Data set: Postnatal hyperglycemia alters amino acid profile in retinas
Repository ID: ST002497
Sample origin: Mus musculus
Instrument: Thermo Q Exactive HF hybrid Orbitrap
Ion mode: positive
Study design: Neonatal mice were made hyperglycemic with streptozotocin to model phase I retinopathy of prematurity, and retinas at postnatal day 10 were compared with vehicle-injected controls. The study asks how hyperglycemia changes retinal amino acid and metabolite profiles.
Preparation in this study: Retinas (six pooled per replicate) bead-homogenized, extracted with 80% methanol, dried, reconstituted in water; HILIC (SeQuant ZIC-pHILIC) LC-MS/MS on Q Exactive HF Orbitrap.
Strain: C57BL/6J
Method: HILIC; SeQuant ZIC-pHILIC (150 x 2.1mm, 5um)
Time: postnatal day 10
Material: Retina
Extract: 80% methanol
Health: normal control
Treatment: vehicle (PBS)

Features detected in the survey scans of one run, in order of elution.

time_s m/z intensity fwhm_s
198 239.1485 2.9e6 6
198 256.1752 2.8e6 6
198 192.1594 1.8e6 8
198 288.2166 1.3e6 6
198 282.1367 1.1e6 7
198 239.1390 8.8e5 9
198 208.0968 4.2e5 6
199 332.2428 5.0e5 8
201 195.1226 1.5e6 20
204 117.1025 7.5e5 16
208 143.1179 1.3e6 17
208 114.0916 1.2e6 19
210 145.0971 4.4e5 19
216 181.0259 4.8e5 14
217 198.0525 3.8e5 14
219 162.0582 3.1e6 40
219 128.9536 1.1e6 150
220 260.1853 6.8e5 60
220 166.0654 4.5e5 38
231 221.1105 4.5e6 27
233 151.0964 4.3e5 23
242 298.0965 6.4e6 30
242 192.0686 4.8e5 41
243 144.9820 5.1e6 27
243 136.0618 4.0e5 30
252 88.0763 5.8e5 18
253 159.1127 4.4e5 26
254 131.0815 2.7e6 19
255 89.0715 1.7e6 18
255 123.0797 1.3e6 4
262 79.0219 3.8e5 16
264 124.0525 1.7e6 21
264 80.0501 4.1e5 13
265 123.0553 2.6e8 21
265 119.0607 7.2e5 18
268 123.0802 2.8e6 4
268 164.0817 1.2e6 18
269 123.0308 2.8e6 11
269 175.0476 5.0e5 18
271 123.0799 2.6e6 8
271 123.0314 1.5e6 6
280 153.0657 8.8e6 26
280 123.0312 4.5e5 7
283 92.0375 4.4e5 279
284 148.0425 1.0e7 26
284 152.0497 2.3e6 25
284 205.0640 7.0e5 25
288 250.0931 6.8e5 21
288 150.0384 4.6e5 24
296 246.1697 9.2e6 37
296 202.1799 2.5e6 30
311 146.0270 6.7e5 25
330 74.0971 1.4e6 28
338 232.1541 2.8e7 24
338 137.0651 4.3e5 6
344 268.0224 1.7e6 5
344 268.1810 1.7e6 7
344 372.0774 6.0e5 35
349 268.1035 3.1e8 25
349 479.1918 1.4e6 25
349 290.0856 1.1e6 20
349 137.0651 9.8e5 11
349 294.1000 4.6e5 26
350 269.1019 3.6e6 26
350 272.0964 5.2e5 20
353 268.0250 2.3e6 11
354 276.1801 1.4e6 25
356 191.0483 9.4e5 26
358 91.0259 4.8e5 21
359 134.0270 1.6e7 21
360 88.0221 2.6e6 19
362 138.0341 3.1e6 21
363 150.1124 1.4e6 13
363 268.1842 1.4e6 13
363 123.0555 9.3e5 5
367 202.1072 4.8e5 20
368 220.1177 3.4e7 20
369 139.0501 1.5e6 15
369 137.0588 3.9e5 35
370 136.0617 2.6e7 38
370 242.0997 4.2e6 18
384 132.0656 1.1e6 34
385 166.0723 4.5e6 18
389 114.0664 3.5e7 17
389 218.1384 1.4e7 22
389 136.0483 5.0e5 16
397 234.0768 3.6e6 19
398 141.0657 2.5e6 18
398 113.0350 1.1e6 17
398 245.0765 5.2e5 18
401 241.1544 4.9e6 23
401 115.0869 1.1e6 14
401 171.1127 1.1e6 98
403 212.0948 1.1e7 33
403 114.0554 7.2e5 18
403 166.1242 6.8e5 6
403 158.1175 4.9e5 18
403 454.1195 4.6e5 15
404 229.1544 2.3e6 20
407 207.1126 4.3e5 15
409 166.0860 1.1e8 17
409 120.0809 2.9e7 17
409 176.1133 2.7e7 18
409 129.1047 5.9e6 18
409 103.0547 2.2e6 15
409 175.1100 1.9e6 17
409 118.0654 6.4e5 15
409 162.0760 5.1e5 21
409 131.0492 4.1e5 13
409 111.0815 3.8e5 15
411 166.0462 4.2e5 19
413 302.1243 1.3e7 15
413 210.0499 5.5e5 22
414 312.1515 3.1e6 13
415 159.0276 1.6e7 26
415 175.0016 1.4e6 23
415 200.0540 1.0e6 26
417 137.0456 1.7e8 20
417 295.0659 8.6e6 17
417 138.0428 2.5e6 20
417 178.0721 6.3e5 17
417 154.0722 5.9e5 17
418 273.0838 2.1e6 13
421 137.0740 1.4e6 8
421 240.1087 7.1e5 19
421 181.0094 4.1e5 16
422 364.1359 5.8e5 14
427 112.0508 4.5e6 18
427 137.0174 6.9e5 7
428 228.0976 2.1e6 16
428 128.9537 5.3e5 13
431 268.1400 8.0e5 13
437 262.1645 3.5e6 20
437 168.0766 7.5e5 15
437 124.0871 5.5e5 19
439 144.1018 1.0e6 28
444 132.1019 5.4e7 20
444 121.0721 1.3e7 14
444 86.0970 8.1e6 20
444 102.0666 3.1e6 17
444 92.1108 2.8e6 18
446 139.1189 1.5e7 20
446 204.1747 1.1e6 7
446 219.0972 8.1e5 16
446 138.1157 5.2e5 18
447 198.0871 5.5e5 17
448 132.0750 4.5e5 8
448 173.1283 4.2e5 14
448 116.0709 4.1e5 6
450 204.0711 1.9e6 10
451 132.1293 3.9e5 9
454 85.0290 2.9e6 17
454 76.0764 5.6e5 16
456 137.0161 6.1e5 15
456 162.0378 4.8e5 15
456 162.1121 4.0e5 10
457 204.1227 3.9e8 19
457 537.1690 1.9e6 16
457 205.1204 1.0e6 19
457 137.0749 7.5e5 15
457 171.0763 4.9e5 16
459 137.0457 7.0e7 19
459 162.0759 6.8e7 15
459 269.0875 4.5e7 19
459 130.0500 7.5e6 16
459 141.0658 6.0e6 15
459 204.1755 3.4e6 17
459 430.1567 2.8e6 12
459 84.0450 2.6e6 16
459 145.0495 1.5e6 15
459 123.0555 7.7e5 15
460 116.0709 2.2e6 15
460 204.0688 2.2e6 9
460 270.0851 4.9e5 19
461 559.1509 5.9e6 20
461 138.0428 7.2e5 19
461 137.0175 5.9e5 15
461 162.0396 5.3e5 13
461 372.1510 4.1e5 23
463 332.0961 8.6e5 31
464 118.1094 2.1e6 6
464 118.0627 1.4e6 6
464 400.1824 1.2e6 28
464 130.0864 6.2e5 29
464 137.0743 6.2e5 16
466 112.0509 1.0e6 17
466 407.1996 5.5e5 14
467 291.0695 1.3e7 33
470 132.1019 4.3e7 17
470 86.0970 1.0e7 16
470 118.1094 3.2e6 5
470 118.0631 3.0e6 16
470 307.0435 1.1e6 34
471 139.1189 2.0e7 16
471 88.0763 6.0e6 16
471 92.1108 5.9e6 16
471 189.0867 4.0e6 14
471 138.1156 4.7e5 14
472 118.0864 2.8e8 19
472 119.0834 8.1e5 17
472 132.0748 4.6e5 14
474 133.0317 5.7e6 6
475 118.1098 2.6e6 14
477 248.1489 1.4e7 18
477 150.0904 4.8e5 11
478 118.1097 6.3e5 9
481 148.0604 5.9e5 14
483 150.0920 1.2e6 10
483 150.0259 9.8e5 7
483 164.0916 7.7e5 15
485 150.0582 1.3e8 17
485 156.0719 2.9e7 16
485 133.0318 1.9e7 16
485 139.0501 1.2e7 14
485 104.0533 5.4e6 16
485 227.0788 4.6e6 18
485 138.0486 3.4e6 14
485 151.0577 7.7e5 16
485 243.0527 5.4e5 20
485 118.0655 4.9e5 16
485 205.1494 4.9e5 12
485 132.0809 4.3e5 17
485 203.1388 3.9e5 18
486 109.0637 8.6e5 16
488 205.0968 5.8e7 18
488 188.0704 2.5e7 18
488 83.0610 2.3e6 173
488 409.1867 1.6e6 13
488 146.0601 1.2e6 17
488 150.0250 1.2e6 13
488 155.0687 1.1e6 16
488 102.0554 1.0e6 16
488 158.0678 1.0e6 14
488 144.0808 6.4e5 17
489 212.0947 1.1e7 65
489 159.0916 7.5e5 16
490 249.0606 7.6e5 26
490 205.1508 4.4e5 23
490 205.0451 4.0e5 16
494 187.0365 5.3e5 14
496 138.0549 4.6e6 16
497 157.0607 3.5e6 15
500 245.1606 3.7e6 16
500 144.9821 2.5e6 82
501 266.0744 3.7e6 18
501 166.0862 5.5e5 15
504 244.0926 8.4e6 19
504 112.0509 6.4e6 19
504 487.1783 1.6e6 14
508 119.0164 1.5e6 14
508 187.1077 9.2e5 15
508 136.0428 5.8e5 12
508 204.1342 3.9e5 18
511 267.0585 7.9e5 17
511 395.1421 6.0e5 11
511 128.9537 5.0e5 33
512 74.0971 9.4e5 194
516 175.0712 5.8e5 12
518 127.0504 1.3e6 12
521 152.0565 2.8e7 18
521 174.0385 1.0e7 21
521 325.0877 1.8e6 15
521 148.0968 1.5e6 19
521 153.0537 3.8e5 15
522 190.0124 8.1e5 21
524 104.0710 4.2e7 15
524 105.0743 2.0e6 15
531 130.0863 2.4e7 15
531 84.0814 1.5e6 15
531 166.0722 5.3e5 15
534 118.1096 6.8e5 10
538 118.0864 6.9e7 15
538 124.1001 1.5e7 15
538 170.0921 9.9e6 18
538 72.0814 9.2e6 15
538 77.0919 1.8e6 15
538 322.0544 8.1e5 22
538 130.1590 5.1e5 26
538 123.0969 4.8e5 12
542 284.0984 1.1e7 18
542 306.0804 8.3e6 21
542 116.0479 9.7e5 4
542 116.0930 9.5e5 7
542 118.1091 5.4e5 7
544 116.0480 1.3e6 5
544 589.1729 5.5e5 15
545 133.0608 8.7e5 13
545 217.1542 3.9e5 17
548 122.0604 4.7e5 6
549 116.0933 3.6e6 17
550 117.0679 1.0e6 9
553 231.1336 1.4e6 13
553 157.0970 8.0e5 19
555 116.0707 3.8e8 18
555 122.0845 6.4e7 18
555 70.0658 1.2e7 18
555 121.0813 2.1e6 17
555 75.0763 1.4e6 18
555 138.0525 7.2e5 15
556 116.0921 9.4e5 7
556 122.1095 5.4e5 17
556 116.0258 3.8e5 9
558 160.0966 9.5e5 16
559 241.1543 4.4e6 17
559 116.0935 3.8e6 10
559 116.0490 2.3e6 7
559 122.1085 6.3e5 14
559 327.1580 5.2e5 24
562 116.0938 1.7e6 8
562 189.1231 1.3e6 15
563 182.1248 6.5e5 7
566 170.0922 1.6e7 14
566 231.1700 1.1e6 13
566 182.0360 8.8e5 17
568 123.0442 3.9e6 13
568 119.0494 1.8e6 13
568 91.0548 1.1e6 13
568 118.0653 4.7e5 13
568 116.0488 4.2e5 6
569 182.0810 9.9e7 14
569 165.0544 1.2e7 14
569 192.1081 1.2e7 14
569 136.0756 1.1e7 14
569 147.0440 1.5e6 13
569 226.0447 1.2e6 21
569 174.0847 1.0e6 13
569 145.0995 9.2e5 11
569 95.0497 6.7e5 11
569 213.0981 6.4e5 22
569 191.1048 5.7e5 14
569 363.1546 4.5e5 10
571 229.1544 3.0e6 14
571 204.0629 1.2e6 17
571 162.0745 9.5e5 5
571 198.0887 7.7e5 11
571 143.0815 4.7e5 11
571 214.0904 4.6e5 17
572 234.0767 1.7e6 29
572 182.1246 7.3e5 7
575 146.0811 7.4e6 14
575 173.0920 1.6e6 12
575 134.0813 9.5e5 14
576 161.0922 4.2e5 14
579 282.1193 3.8e6 27
579 162.1861 5.1e5 8
580 163.1526 4.6e5 7
582 116.0709 1.7e7 5
582 122.0846 1.9e6 5
582 118.0865 1.4e6 5
582 70.0658 5.8e5 5
583 233.0628 6.1e5 18
584 162.1121 7.9e8 16
584 163.1098 2.0e6 16
584 102.0918 1.3e6 11
584 103.0394 8.8e5 15
584 163.0775 6.2e5 12
587 160.1333 5.3e7 15
587 146.1175 4.0e7 15
588 247.0573 8.6e5 12
588 269.0393 4.6e5 11
588 574.0949 4.0e5 15
590 162.1500 5.2e6 11
590 160.1705 3.9e5 8
592 161.9995 4.9e5 8
595 385.1284 7.3e6 13
595 262.1282 6.8e5 12
596 175.1076 1.6e6 13
596 162.1504 8.4e5 9
596 129.0660 3.9e5 13
597 203.0524 2.7e6 19
597 166.0531 1.9e6 12
599 322.1065 1.2e6 12
599 172.0669 6.2e5 11
602 219.0974 5.6e5 11
610 406.1319 8.1e5 19
614 118.0865 5.0e6 15
614 100.0763 6.2e5 15
615 132.0656 1.2e6 14
615 181.0331 4.2e5 14
617 102.0555 7.2e5 12
619 148.0603 2.0e6 12
619 290.1343 5.5e5 17
622 205.0681 4.8e6 17
623 90.0556 8.3e6 14
628 104.0710 1.3e7 17
628 263.0733 1.7e6 7
632 263.0733 2.2e6 9
632 241.1292 1.6e6 14
632 213.0981 7.8e5 37
634 144.9821 2.1e6 21
635 191.1024 6.3e6 10
635 174.0872 4.2e6 16
635 229.1181 1.4e6 51
635 74.0971 1.3e6 66
637 370.0518 1.3e6 18
637 113.1076 3.9e5 17
638 559.1583 1.3e6 11
638 426.0473 1.0e6 14
638 309.1288 7.1e5 14
638 284.0794 6.5e5 12
